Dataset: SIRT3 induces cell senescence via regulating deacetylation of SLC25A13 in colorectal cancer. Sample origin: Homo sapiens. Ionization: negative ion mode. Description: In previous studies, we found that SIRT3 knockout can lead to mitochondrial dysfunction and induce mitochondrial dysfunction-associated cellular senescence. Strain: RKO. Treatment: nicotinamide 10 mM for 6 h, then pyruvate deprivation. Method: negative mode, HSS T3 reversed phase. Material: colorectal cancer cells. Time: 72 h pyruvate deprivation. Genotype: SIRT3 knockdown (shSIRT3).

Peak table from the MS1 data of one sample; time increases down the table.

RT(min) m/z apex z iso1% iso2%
9.33 255.1128 1.9e5 - - -
9.33 149.0589 1.9e5 - - -
9.35 127.0745 1.7e6 - - -
9.35 179.0332 8.4e5 - - -
9.35 147.0433 6.5e5 - - -
9.35 343.2042 5.4e5 - - -
9.35 446.1948 5.4e5 1 26 -
9.35 119.0483 3.3e5 - - -
9.35 233.0417 3.1e5 - - -
9.35 270.9900 2.8e5 - - -
9.35 264.9793 2.5e5 - - -
9.37 425.1372 1.1e6 - - -
9.37 174.0542 5.7e5 - - -
9.37 135.0433 4.0e5 - - -
9.37 241.1068 3.1e5 - - -
9.37 578.1579 2.6e5 - - -
9.38 400.1894 8.8e5 - - -
9.38 450.0163 3.4e5 - - -
9.38 207.0647 2.5e5 - - -
9.40 502.2210 5.1e5 - - -
9.40 392.1845 4.8e5 - - -
9.40 397.1760 4.7e5 - - -
9.40 406.1425 3.2e5 - - -
9.40 305.0950 3.1e5 - - -
9.40 475.1184 2.7e5 - - -
9.40 406.0273 2.6e5 - - -
9.40 458.0196 2.2e5 - - -
9.40 211.8725 2.0e5 - - -
9.40 468.0151 1.9e5 - - -
9.42 373.0823 1.4e6 1 23 -
9.42 451.0250 1.4e6 1 21 31
9.42 273.1234 9.0e5 1 22 -
9.42 703.2085 8.6e5 1 41 -
9.42 414.0960 5.3e5 - - -
9.42 323.1056 4.7e5 - - -
9.42 244.0271 2.7e5 - - -
9.42 345.1109 2.6e5 - - -
9.42 449.0774 2.2e5 - - -
9.42 440.9964 2.1e5 - - -
9.42 455.0206 2.1e5 - - -
9.42 519.0119 2.1e5 - - -
9.42 419.0881 2.1e5 - - -
9.43 496.0225 1.0e6 1 22 -
9.43 303.1372 5.6e5 - - -
9.43 492.0280 4.2e5 - - -
9.43 542.2157 3.4e5 - - -
9.43 164.0335 2.9e5 - - -
9.45 422.1375 4.9e5 - - -
9.45 189.1115 4.7e5 - - -
9.45 196.0599 3.5e5 - - -
9.45 228.0322 2.4e5 - - -
9.45 618.3039 2.0e5 - - -
9.47 387.0017 8.8e5 - - -
9.47 389.0022 5.8e5 - - -
9.47 309.0593 5.1e5 - - -
9.47 332.2177 3.5e5 - - -
9.47 291.0723 3.0e5 - - -
9.47 257.0668 2.3e5 - - -
9.47 428.0045 2.0e5 - - -
9.49 448.1530 1.2e6 1 25 -
9.49 573.2939 2.5e5 - - -
9.50 1038.0175 8.8e5 2 112 -
9.50 209.0779 7.6e5 - - -
9.50 287.0212 6.2e5 - - -
9.50 125.0953 4.6e5 - - -
9.50 193.0490 4.1e5 - - -
9.50 568.3327 2.8e5 - - -
9.50 346.0916 2.5e5 - - -
9.50 332.0185 2.3e5 - - -
9.53 498.2263 7.6e5 - - -
9.53 157.0852 2.9e5 - - -
9.53 343.2111 2.6e5 - - -
9.53 473.1435 2.3e5 - - -
9.53 155.0696 2.2e5 - - -
9.55 289.1003 2.5e5 - - -
9.55 459.1643 2.2e5 - - -
9.57 103.9183 8.9e5 - - -
9.57 401.0763 5.4e5 - - -
9.57 150.0654 3.0e5 - - -
9.57 255.1129 2.1e5 - - -
9.57 379.0954 1.9e5 - - -
9.59 243.8980 3.1e5 - - -
9.59 524.2049 2.8e5 - - -
9.60 542.2157 1.2e6 1 30 -
9.60 91.0282 2.6e5 - - -
9.62 214.1434 1.9e6 1 13 -
9.62 299.9178 3.3e5 - - -
9.62 215.0336 1.9e5 - - -
9.64 134.0453 2.1e6 - - -
9.64 210.1120 2.6e5 - - -
9.64 221.0806 2.5e5 - - -
9.64 460.2105 2.2e5 - - -
9.65 134.8632 6.0e5 - - -
9.65 337.1215 5.8e5 - - -
9.65 247.0211 3.8e5 - - -
9.65 324.9638 2.7e5 - - -
9.67 123.0545 4.1e5 - - -
9.67 574.2779 3.0e5 - - -
9.69 373.1420 3.4e5 - - -
9.69 91.0282 3.3e5 - - -
9.69 421.0347 2.7e5 - - -
9.69 436.1372 2.1e5 - - -
9.70 187.9402 5.3e5 - - -
9.70 243.1225 2.5e5 - - -
9.70 284.1492 2.1e5 - - -
9.72 244.0637 5.5e5 - - -
9.72 249.0214 3.7e5 - - -
9.74 144.0549 2.2e5 - - -
9.75 362.8739 4.9e5 - - -
9.75 199.0959 4.8e5 - - -
9.77 511.7900 6.5e5 - - -
9.77 207.0106 5.4e5 - - -
9.79 144.0436 1.5e6 - - -
9.79 321.1904 3.3e5 - - -
9.79 386.2104 3.0e5 - - -
9.79 227.1275 2.6e5 - - -
9.80 212.0913 6.4e5 - - -
9.82 226.1071 2.2e6 1 12 -
9.82 145.0851 1.7e6 - - -
9.85 401.0762 3.9e5 1 24 -
9.85 272.1129 3.5e5 - - -
9.87 374.2532 6.0e5 - - -
9.87 200.0913 3.4e5 - - -
9.87 421.1852 3.3e5 - - -
9.90 314.0693 4.2e5 - - -
9.90 578.2138 3.0e5 - - -
9.90 359.1269 2.3e5 - - -
9.92 602.3091 1.1e6 1 30 -
9.92 135.0433 2.8e5 - - -
9.94 282.0971 8.6e5 - - -
9.94 163.0383 5.4e5 - - -
9.94 91.0282 3.1e5 - - -
9.94 474.2260 2.5e5 - - -
9.94 507.7956 2.0e5 - - -
9.94 283.1094 1.9e5 - - -
9.95 450.1687 1.0e6 1 19 -
9.95 338.0114 2.9e5 - - -
9.97 260.0917 1.9e6 1 15 -
9.97 187.0054 2.8e5 - - -
9.99 482.1407 5.5e5 - - -
9.99 543.2468 2.9e5 - - -
9.99 169.0853 1.9e5 - - -
9.99 371.2426 1.9e5 - - -
10.02 337.1856 3.7e5 - - -
10.02 601.3248 3.5e5 - - -
10.04 132.8660 1.0e6 - - -
10.04 357.2202 5.5e5 1 24 -
10.04 416.2460 2.7e5 - - -
10.05 260.0586 1.7e6 1 11 -
10.05 171.1009 4.8e5 - - -
10.05 159.1009 4.3e5 - - -
10.05 234.0759 2.4e5 - - -
10.05 473.1432 2.1e5 - - -
10.05 301.2120 2.1e5 - - -
10.05 216.0685 1.9e5 - - -
10.07 475.1592 2.4e5 - - -
10.07 187.1323 1.9e5 - - -
10.09 110.0422 2.3e5 - - -
10.09 269.1383 2.2e5 - - -
10.10 193.0490 6.7e5 - - -
10.10 423.1213 4.2e5 - - -
10.12 370.1678 1.9e6 1 16 -
10.12 283.1361 7.5e5 - - -
10.12 207.8352 2.2e5 - - -
10.14 150.0000 1.8e6 - - -
10.14 82.0280 7.7e5 - - -
10.14 138.0654 3.4e5 - - -
10.14 123.9001 2.5e5 - - -
10.15 137.0225 1.7e6 1 9 -
10.15 241.0493 8.2e5 1 18 -
10.15 273.1332 5.8e5 - - -
10.15 459.1643 5.5e5 1 30 -
10.15 505.1694 3.2e5 - - -
10.15 251.0912 2.1e5 - - -
10.15 507.1852 2.0e5 - - -
10.15 228.9927 1.9e5 - - -
10.17 138.0178 2.4e6 - - -
10.17 93.0327 4.0e5 - - -
10.19 213.1116 4.3e5 - - -
10.20 163.0608 6.9e5 - - -
10.20 93.0075 4.8e5 - - -
10.20 91.0282 3.0e5 - - -
10.20 116.0235 2.6e5 - - -
10.20 177.0765 2.3e5 - - -
10.20 105.0439 2.1e5 - - -
10.22 124.0497 4.5e5 - - -
10.24 369.2265 8.0e5 1 23 -
10.24 417.1802 4.9e5 - - -
10.24 260.9150 2.1e5 - - -
10.25 526.2208 1.5e6 1 30 -
10.25 287.1389 1.1e6 - - -
10.25 602.3090 5.6e5 1 35 -
10.25 155.0695 1.9e5 - - -
10.27 464.1840 2.2e6 1 24 -
10.27 428.1112 6.0e5 - - -
10.27 225.1117 4.5e5 - - -
10.27 433.1029 4.1e5 - - -
10.29 96.8354 3.3e5 - - -
10.31 668.3831 2.9e5 - - -
10.32 226.1070 1.1e6 1 11 -
10.32 371.2424 3.1e5 - - -
10.34 285.1249 3.4e5 - - -
10.35 297.1516 1.7e6 - - -
10.35 396.0852 1.4e6 1 19 -
10.35 667.1875 1.1e6 1 37 -
10.35 828.4208 1.1e6 1 47 -
10.35 260.0915 8.0e5 - - -
10.35 479.0195 6.6e5 - - -
10.35 481.0200 5.6e5 - - -
10.35 369.0664 4.6e5 - - -
10.35 459.1645 4.5e5 - - -
10.35 117.0326 4.5e5 - - -
10.35 496.0227 3.2e5 - - -
10.35 458.9623 2.7e5 - - -
10.35 182.9869 2.4e5 - - -
10.35 431.0665 2.1e5 - - -
10.35 483.0158 2.1e5 - - -
10.35 595.2866 2.0e5 - - -
10.35 193.0465 1.9e5 - - -
10.37 418.0673 8.2e5 - - -
10.37 379.0953 6.7e5 - - -
10.37 241.0708 5.1e5 - - -
10.37 495.9275 4.8e5 - - -
10.37 493.9312 4.1e5 - - -
10.37 492.0282 2.3e5 - - -
10.37 552.3287 1.9e5 - - -
10.37 158.0593 1.9e5 - - -
10.39 527.3541 1.8e6 1 29 -
10.39 576.2726 6.5e5 - - -
10.39 225.1481 5.2e5 - - -
10.39 197.8063 5.1e5 - - -
10.39 330.0970 4.7e5 - - -
10.40 310.1623 2.2e6 - - -
10.40 737.5055 1.2e6 1 42 -
10.40 296.1125 7.7e5 1 20 -
10.40 278.1514 7.6e5 - - -
10.40 426.1434 4.8e5 - - -
10.40 298.1550 3.6e5 - - -
10.40 243.1726 3.3e5 - - -
10.40 118.0279 3.2e5 - - -
10.40 429.1078 2.7e5 - - -
10.40 390.1053 2.7e5 - - -
10.40 280.1485 2.6e5 - - -
10.40 104.0235 2.0e5 - - -
10.40 403.0158 1.9e5 - - -
10.42 134.0453 1.9e6 - - -
10.42 305.1705 8.3e5 - - -
10.42 498.1684 7.7e5 1 27 -
10.42 159.1008 6.0e5 - - -
10.42 342.0993 5.5e5 - - -
10.42 491.1906 4.5e5 1 36 -
10.42 388.1049 3.0e5 - - -
10.42 526.2554 3.0e5 - - -
10.42 590.3443 2.4e5 - - -
10.42 264.1568 1.9e5 - - -
10.44 195.8092 4.1e5 - - -
10.44 469.2551 3.0e5 - - -
10.44 457.1487 2.9e5 - - -
10.44 199.8034 2.6e5 - - -
10.45 412.3162 1.8e6 - - -
10.45 136.8613 2.7e5 - - -
10.47 167.9299 8.0e5 - - -
10.47 178.0856 2.9e5 - - -
10.47 374.2531 2.2e5 - - -
10.49 309.1729 4.6e5 - - -
10.49 129.9738 4.4e5 - - -
10.49 169.9270 3.0e5 - - -
10.50 248.0962 7.5e5 - - -
10.50 438.2873 4.2e5 - - -
10.52 255.1160 6.5e5 - - -
10.52 258.1334 2.1e5 - - -
10.52 271.1110 2.0e5 - - -
10.54 685.1977 7.9e5 - - -
10.55 227.1274 5.3e5 - - -
10.55 253.1431 2.3e5 - - -
10.57 443.1691 1.4e6 - - -
10.57 489.1749 9.4e5 - - -
10.57 255.0650 6.0e5 - - -
10.57 504.2695 3.0e5 - - -
10.57 269.1383 2.1e5 - - -
10.59 244.1363 8.6e5 - - -
10.59 686.2007 3.1e5 - - -
10.59 379.1314 2.7e5 - - -
10.59 327.2162 2.3e5 - - -
10.60 173.1165 3.9e5 - - -
10.60 254.1748 2.9e5 - - -
10.60 546.2790 2.5e5 - - -
10.60 197.1167 2.2e5 - - -
10.60 459.1646 2.2e5 - - -
10.60 180.9713 2.1e5 - - -
10.60 226.0681 2.1e5 - - -
10.64 376.2688 5.7e5 - - -
10.64 505.1695 2.2e5 - - -
10.65 181.9722 3.9e5 - - -
10.65 248.5803 3.8e5 - - -
10.67 165.9772 1.2e6 - - -
10.67 154.9887 4.9e5 - - -
10.67 96.8365 3.6e5 - - -
10.67 658.3915 3.6e5 - - -
10.67 429.0783 2.7e5 - - -
10.67 554.3072 2.3e5 - - -
10.67 484.2747 2.2e5 - - -
10.67 502.2580 1.9e5 - - -
10.69 183.0030 8.9e5 - - -
10.69 369.2265 5.1e5 - - -
10.69 409.2341 2.7e5 - - -
10.69 938.4998 2.2e5 - - -
10.70 151.0382 3.2e5 - - -
10.70 973.6219 2.7e5 - - -
10.70 182.0078 2.2e5 - - -
10.72 229.1431 1.1e6 - - -
10.72 657.3875 1.0e6 - - -
10.72 487.1593 2.6e5 - - -
10.74 248.0788 1.1e6 - - -
10.74 387.2848 8.7e5 - - -
10.74 475.1957 6.8e5 1 26 -
10.75 557.3182 2.4e6 1 25 6
10.75 540.2860 9.9e5 - - -
10.75 540.2946 9.3e5 - - -
10.75 256.1906 8.8e5 - - -
10.75 152.0334 7.2e5 - - -
10.75 555.2705 2.5e5 - - -
10.75 676.3021 1.9e5 - - -
10.77 134.0453 2.1e6 - - -
10.77 531.3036 8.8e5 - - -
10.77 353.2317 4.9e5 - - -
10.77 858.5178 2.6e5 - - -
10.77 539.9223 2.4e5 - - -
10.77 690.2546 2.1e5 - - -
10.77 345.2269 1.9e5 - - -
10.77 821.5643 1.9e5 - - -
10.79 445.1850 9.6e5 - - -
10.79 886.5494 6.0e5 - - -
10.79 578.3568 5.8e5 - - -
10.79 376.2689 5.1e5 - - -
10.79 149.0587 4.6e5 - - -
10.79 686.2578 4.5e5 1 45 -
10.79 760.4771 2.7e5 - - -
10.79 572.3179 2.6e5 - - -
10.79 255.2315 2.5e5 - - -
10.79 635.2579 2.4e5 - - -
10.79 624.2892 2.2e5 - - -
10.80 532.2960 9.3e5 1 22 -
10.80 584.3551 4.9e5 - - -
10.80 135.0831 3.3e5 - - -
10.80 481.1612 3.1e5 - - -
10.80 685.2511 2.7e5 - - -
10.80 245.1381 2.6e5 - - -
10.80 541.2888 2.3e5 - - -
10.80 579.3385 2.1e5 - - -
10.80 393.2591 2.0e5 - - -
10.82 883.5307 8.2e5 - - -
10.82 592.2994 3.1e5 - - -
10.82 625.3062 2.1e5 - - -
10.84 612.2582 8.7e5 1 41 -
10.84 688.2589 6.0e5 1 36 -
10.84 273.0726 3.1e5 - - -
10.84 635.3351 2.5e5 - - -
10.84 255.1226 2.1e5 - - -
10.85 253.1432 1.0e6 1 19 -
10.85 578.2838 3.2e5 - - -
10.85 447.0891 3.0e5 - - -
10.87 760.5107 5.6e5 - - -
10.88 468.2710 1.3e6 1 29 -
10.88 787.5293 6.9e5 - - -
10.88 569.2707 5.6e5 - - -
10.88 857.5146 4.6e5 - - -
10.88 595.2867 2.1e5 - - -
10.88 104.0235 1.9e5 - - -
10.90 446.1883 2.7e5 - - -
10.90 523.2852 2.7e5 - - -
10.92 887.5540 2.0e5 - - -
10.93 556.3232 2.0e6 - - -
10.93 269.1381 1.8e6 1 19 -
10.93 173.1165 7.0e5 - - -
10.93 267.1425 4.3e5 - - -
10.93 325.2013 3.4e5 - - -
10.93 169.0852 3.1e5 - - -
10.93 284.1855 2.8e5 - - -
10.93 293.1779 2.1e5 - - -
10.95 200.1176 1.6e6 1 14 -
10.95 324.1988 8.0e5 - - -
10.95 258.1521 4.3e5 - - -
10.95 884.5342 4.2e5 - - -
10.97 297.1181 1.3e6 - - -
10.97 251.1128 7.0e5 - - -
10.97 315.1798 4.9e5 - - -
10.97 384.2658 4.8e5 - - -
10.97 510.3181 4.5e5 - - -
10.97 510.2899 3.7e5 - - -
10.97 570.2751 2.4e5 - - -
10.98 343.0708 2.2e6 1 25 -
10.98 522.2815 9.5e5 - - -
10.98 811.5292 3.7e5 - - -
10.98 481.0396 3.6e5 - - -
10.98 227.1274 2.8e5 - - -
10.98 957.6274 2.4e5 - - -
10.98 255.1126 1.9e5 - - -
11.00 834.5257 2.2e6 1 55 -
11.00 439.1508 1.4e6 1 24 40
